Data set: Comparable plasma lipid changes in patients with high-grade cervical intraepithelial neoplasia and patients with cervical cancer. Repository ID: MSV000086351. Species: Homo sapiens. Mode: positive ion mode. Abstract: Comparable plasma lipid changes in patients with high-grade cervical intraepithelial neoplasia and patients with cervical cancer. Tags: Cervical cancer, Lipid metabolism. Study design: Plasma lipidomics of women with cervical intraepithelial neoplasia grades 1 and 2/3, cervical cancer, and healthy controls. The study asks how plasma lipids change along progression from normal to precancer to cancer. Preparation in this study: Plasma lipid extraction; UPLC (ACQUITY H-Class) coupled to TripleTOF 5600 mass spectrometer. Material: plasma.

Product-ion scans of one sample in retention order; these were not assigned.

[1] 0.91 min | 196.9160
196.917: 100, 196.913: 53, 152.924: 26, 155.080: 21
113.033: 16, 113.042: 10

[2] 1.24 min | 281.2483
150.028: 100, 151.027: 88, 206.086: 76, 207.087: 76
150.025: 63, 151.035: 63, 207.094: 63, 149.024: 49
281.244: 49, 151.021: 37, 221.136: 37

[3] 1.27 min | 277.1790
277.181: 100, 277.176: 90, 221.113: 45, 221.117: 45
221.108: 30, 221.123: 20, 216.949: 15

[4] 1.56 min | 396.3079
396.306: 100, 379.340: 12, 59.065: 6

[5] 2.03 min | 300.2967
283.174: 100, 283.169: 46, 283.184: 25, 133.081: 8
177.108: 8, 57.089: 4, 283.253: 4, 283.295: 4
285.855: 4, 288.110: 4

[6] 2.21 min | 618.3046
618.296: 100, 618.310: 94, 104.103: 5, 104.113: 5
541.321: 5, 542.324: 5, 544.534: 5, 556.338: 5
558.106: 5

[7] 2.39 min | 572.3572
572.355: 100, 105.108: 3, 184.076: 3, 351.931: 3
373.228: 3, 406.907: 3, 422.919: 3, 429.225: 3
450.922: 3, 466.933: 3, 469.893: 3, 498.584: 3
512.258: 3, 512.351: 3

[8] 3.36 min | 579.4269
579.427: 100, 579.433: 61, 301.139: 15, 301.144: 12
570.901: 12, 482.357: 8, 561.481: 8, 571.414: 8

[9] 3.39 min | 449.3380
449.339: 100, 59.064: 33, 59.060: 22, 58.888: 5
282.117: 5, 291.187: 5, 317.307: 5, 361.959: 5

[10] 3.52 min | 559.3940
559.394: 100, 559.387: 76, 559.401: 62, 59.062: 9

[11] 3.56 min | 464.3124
464.317: 100, 464.311: 65, 447.101: 30, 447.122: 30
447.107: 20, 447.116: 20, 223.060: 10

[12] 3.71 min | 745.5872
745.592: 100, 745.580: 89, 728.561: 11, 222.143: 5
435.927: 5

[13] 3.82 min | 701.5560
701.559: 100, 701.551: 85, 701.566: 74, 684.394: 7
684.531: 7, 125.070: 4

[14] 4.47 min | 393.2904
393.285: 100, 393.290: 65, 149.026: 26, 150.025: 26
168.034: 22, 150.028: 17, 113.132: 13, 149.016: 13
151.028: 13, 167.027: 13, 169.041: 13, 280.162: 13
281.166: 13

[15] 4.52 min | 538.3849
538.389: 100, 538.383: 81, 281.059: 9, 521.109: 9

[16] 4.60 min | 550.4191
550.418: 100, 541.915: 36, 542.396: 22, 133.084: 14
541.889: 14

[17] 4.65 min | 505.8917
505.894: 100, 505.885: 66, 497.382: 27, 497.369: 19
497.376: 15, 504.291: 8, 488.864: 7, 496.868: 7
88.113: 4, 504.341: 4

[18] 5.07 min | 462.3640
445.112: 100, 445.126: 93, 445.106: 71, 429.090: 50
429.096: 43, 445.135: 43, 429.084: 29, 462.362: 29
341.023: 22, 429.073: 22, 462.371: 22

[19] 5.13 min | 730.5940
730.583: 100, 730.591: 71, 730.599: 41, 713.567: 7
177.115: 4

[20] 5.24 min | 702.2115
702.203: 100, 702.210: 88, 702.221: 79, 371.094: 12
445.122: 12, 355.076: 8, 667.173: 8

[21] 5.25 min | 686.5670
686.559: 100, 686.566: 70, 686.577: 60, 391.284: 15
177.123: 5

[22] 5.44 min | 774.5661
756.558: 100, 756.547: 84, 756.527: 78, 756.578: 61
774.560: 56, 756.566: 44

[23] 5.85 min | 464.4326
464.435: 100, 447.400: 95, 447.409: 84, 464.429: 84
447.394: 63, 447.418: 53, 447.388: 42, 447.119: 31
447.101: 26, 74.098: 21, 343.023: 16, 431.096: 16

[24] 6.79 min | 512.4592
512.459: 100, 512.453: 58, 104.990: 4, 386.456: 4
406.944: 4, 425.008: 4, 427.993: 4, 438.453: 4
448.345: 4, 450.103: 4, 450.247: 4, 450.856: 4
454.346: 4, 463.383: 4

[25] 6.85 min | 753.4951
753.486: 100, 753.502: 93, 753.494: 70, 709.365: 8
184.072: 7

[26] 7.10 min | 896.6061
896.607: 100, 184.072: 9, 834.756: 9

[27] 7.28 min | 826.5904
826.583: 100, 826.591: 89, 808.577: 16

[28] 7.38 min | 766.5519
766.543: 100, 676.534: 10, 184.072: 5, 654.776: 5
660.853: 5, 662.623: 5, 678.939: 5

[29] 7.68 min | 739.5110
739.514: 100, 739.521: 83, 739.502: 55, 680.454: 9
93.029: 4, 635.784: 4, 651.953: 4, 677.778: 4
688.016: 4, 695.720: 4, 701.591: 4

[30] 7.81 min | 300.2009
283.179: 100, 283.172: 90, 300.199: 65, 300.204: 65
133.090: 30, 283.160: 20, 177.114: 10, 283.274: 5
285.337: 5

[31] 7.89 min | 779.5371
779.534: 100, 779.546: 74, 596.471: 10, 756.558: 10
756.574: 10, 756.527: 6, 144.834: 3

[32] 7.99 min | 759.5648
759.571: 100, 759.556: 92, 759.563: 71, 701.555: 8
185.070: 4

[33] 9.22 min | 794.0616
794.058: 100, 783.562: 87, 782.570: 80, 794.066: 76
783.578: 62, 783.550: 61

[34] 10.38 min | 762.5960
762.585: 100, 762.593: 87, 762.601: 67, 385.274: 18

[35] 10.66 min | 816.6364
816.632: 100, 816.644: 53, 758.576: 15

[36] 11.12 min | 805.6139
805.610: 100, 805.618: 90, 805.626: 72, 779.600: 9
567.375: 4

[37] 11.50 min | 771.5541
771.558: 100, 771.546: 99, 630.543: 15, 184.067: 7
718.285: 7, 719.687: 7, 734.553: 7, 754.546: 7

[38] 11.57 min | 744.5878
744.579: 100, 603.528: 19, 603.521: 15, 184.077: 7

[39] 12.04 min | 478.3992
88.111: 100, 88.113: 80, 478.402: 73, 88.116: 67
88.119: 27, 218.121: 7, 221.155: 7, 239.093: 7

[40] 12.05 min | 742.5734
742.567: 100, 742.579: 80, 720.586: 6, 299.683: 3
681.748: 3, 683.018: 3, 683.480: 3, 690.883: 3
697.443: 3

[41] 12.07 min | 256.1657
239.150: 100, 256.168: 62, 239.154: 52, 239.141: 48
133.088: 14, 127.087: 9, 133.083: 9, 133.101: 9
214.153: 9, 60.082: 5

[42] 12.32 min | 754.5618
754.573: 100, 754.557: 92, 613.540: 12, 193.078: 4

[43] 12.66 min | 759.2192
759.211: 100, 759.222: 63, 759.230: 63, 184.072: 18

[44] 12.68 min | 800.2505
800.630: 100, 800.614: 84, 800.602: 73, 800.594: 68
800.570: 44, 800.638: 38, 800.550: 38, 800.578: 33
800.255: 27, 800.646: 27, 800.239: 22, 800.271: 22
800.530: 22, 800.215: 16

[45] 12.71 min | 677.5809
677.585: 100, 59.070: 25, 59.061: 12, 59.065: 12
609.899: 6

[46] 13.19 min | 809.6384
809.649: 100, 785.671: 11, 798.655: 7, 807.616: 7

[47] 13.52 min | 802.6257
802.665: 100, 802.629: 95, 802.641: 90, 802.617: 90
802.605: 60, 802.597: 50, 802.685: 39, 802.673: 34
802.693: 29, 802.449: 10, 802.561: 10, 802.813: 10
803.117: 10, 802.761: 5

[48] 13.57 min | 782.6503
782.645: 100, 782.657: 59, 764.650: 31, 764.631: 27
764.623: 23, 764.666: 18, 602.579: 14

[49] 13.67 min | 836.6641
836.662: 100, 825.668: 15, 178.119: 7

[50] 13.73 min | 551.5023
551.501: 100, 551.495: 85, 551.511: 85, 551.628: 34
551.485: 30, 551.528: 29, 551.641: 29, 551.611: 20
551.346: 15, 551.382: 15, 551.478: 15, 551.618: 15
551.654: 15, 551.200: 10

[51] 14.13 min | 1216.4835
1216.491: 100, 1216.481: 61, 809.657: 9, 809.706: 5
810.630: 5

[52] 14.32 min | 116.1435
116.144: 100, 74.099: 13, 72.081: 1

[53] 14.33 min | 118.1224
118.124: 100, 118.119: 52, 86.093: 15, 86.099: 15
58.067: 7, 72.080: 7, 86.106: 7, 100.111: 4
101.119: 4

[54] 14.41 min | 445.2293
445.234: 100, 445.228: 54, 59.066: 18, 59.061: 11
341.020: 7, 428.373: 7, 429.090: 7

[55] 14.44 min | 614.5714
579.536: 100, 614.566: 88, 614.577: 77, 579.529: 76
579.546: 71, 579.522: 50, 579.508: 39, 579.515: 36
313.273: 35, 579.559: 22, 341.304: 21, 341.299: 18

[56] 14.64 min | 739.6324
739.640: 100, 739.632: 96, 59.064: 18, 722.495: 11
59.059: 4

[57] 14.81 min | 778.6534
778.663: 100, 778.655: 50, 743.630: 20, 743.584: 16
761.611: 12, 473.320: 8

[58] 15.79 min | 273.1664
273.168: 100, 215.005: 25, 59.068: 7, 57.081: 3

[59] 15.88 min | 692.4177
692.416: 100, 692.409: 64, 414.267: 45, 414.261: 27
302.157: 23, 413.258: 18, 302.142: 9

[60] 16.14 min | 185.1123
185.114: 100, 185.110: 75, 84.082: 31, 81.043: 19
142.967: 12, 143.104: 12, 166.964: 12, 167.101: 12
167.972: 12

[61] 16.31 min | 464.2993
464.304: 100, 447.128: 54, 464.298: 46, 447.113: 41
447.101: 29, 447.119: 29, 447.134: 29, 431.082: 25
343.008: 21

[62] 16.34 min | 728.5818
728.564: 100, 728.590: 100, 728.598: 96, 728.571: 78
728.583: 63, 728.621: 28, 728.537: 23, 728.632: 23
728.464: 18, 728.499: 13, 728.701: 13, 728.937: 13
728.407: 9, 728.853: 9

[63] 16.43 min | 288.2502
271.262: 100, 271.250: 50, 288.249: 33, 213.158: 25
106.085: 16, 199.164: 16, 230.243: 16

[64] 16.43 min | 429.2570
429.257: 100, 429.263: 99, 59.069: 66, 59.064: 33

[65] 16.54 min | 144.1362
144.136: 100, 144.139: 76, 102.089: 18, 102.092: 18
59.064: 11, 60.045: 11, 60.052: 11, 60.058: 11
85.083: 11, 85.102: 11

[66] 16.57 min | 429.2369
429.236: 100, 59.061: 9

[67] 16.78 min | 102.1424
60.048: 100, 60.084: 89, 74.098: 42, 58.069: 19

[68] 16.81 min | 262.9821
262.981: 100, 262.986: 59, 104.991: 23, 132.137: 23
81.047: 9

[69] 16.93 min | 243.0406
243.042: 100, 183.021: 95, 243.037: 83, 183.025: 78
183.029: 61, 184.989: 45, 141.998: 39, 165.997: 39
141.993: 33, 124.974: 17, 183.976: 17

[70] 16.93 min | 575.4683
575.465: 100, 575.472: 100, 59.063: 30

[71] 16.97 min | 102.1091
60.048: 100, 60.085: 78, 74.099: 40, 58.067: 18

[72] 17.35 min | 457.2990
457.298: 100, 440.268: 28, 59.062: 16, 59.070: 11
440.247: 11

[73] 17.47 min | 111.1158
111.116: 100, 69.070: 65, 69.080: 65, 70.070: 65
83.059: 65, 53.043: 32, 68.048: 32, 70.063: 32
82.066: 32, 83.072: 32

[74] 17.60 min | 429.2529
429.248: 100, 59.061: 16

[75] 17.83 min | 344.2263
344.228: 100, 327.206: 65, 327.201: 62, 327.193: 50
327.211: 42, 327.078: 31, 327.216: 27, 327.083: 23
327.185: 20, 326.996: 15, 133.084: 11, 182.023: 11
242.086: 11, 327.017: 11

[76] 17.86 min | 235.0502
235.051: 100, 175.029: 76, 175.025: 62, 175.021: 23
134.003: 17, 157.998: 13, 176.999: 10, 173.030: 8
176.991: 6, 161.069: 4, 200.146: 4, 116.973: 4

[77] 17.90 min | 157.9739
98.974: 100, 98.979: 87, 157.974: 87, 98.962: 69
157.970: 50, 98.960: 44, 116.951: 25, 57.939: 19

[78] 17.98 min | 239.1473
239.145: 100, 239.150: 100, 133.088: 29, 197.094: 16
89.063: 13, 89.059: 10, 133.081: 10, 177.114: 10
151.096: 6, 155.082: 6, 195.121: 6, 197.127: 6

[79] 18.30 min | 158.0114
158.011: 100, 98.975: 55, 98.979: 48, 158.015: 48
140.003: 7, 54.985: 4

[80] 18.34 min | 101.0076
59.062: 100, 59.066: 80, 55.061: 20, 55.071: 20
57.050: 20, 57.066: 20, 58.063: 20, 59.051: 20
60.048: 20, 82.997: 20, 83.008: 20

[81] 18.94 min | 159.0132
98.974: 100, 98.979: 53, 98.982: 25, 159.013: 12
59.069: 6, 75.056: 6, 99.984: 6

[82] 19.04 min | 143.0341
84.082: 100, 101.011: 100, 143.033: 100, 101.007: 80
101.105: 80, 82.997: 61, 83.001: 61, 84.079: 61
83.009: 39, 83.076: 39, 101.946: 39

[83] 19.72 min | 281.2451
149.024: 100, 151.025: 92, 151.028: 92, 149.019: 65
150.025: 65, 150.028: 65, 221.140: 46, 236.935: 46
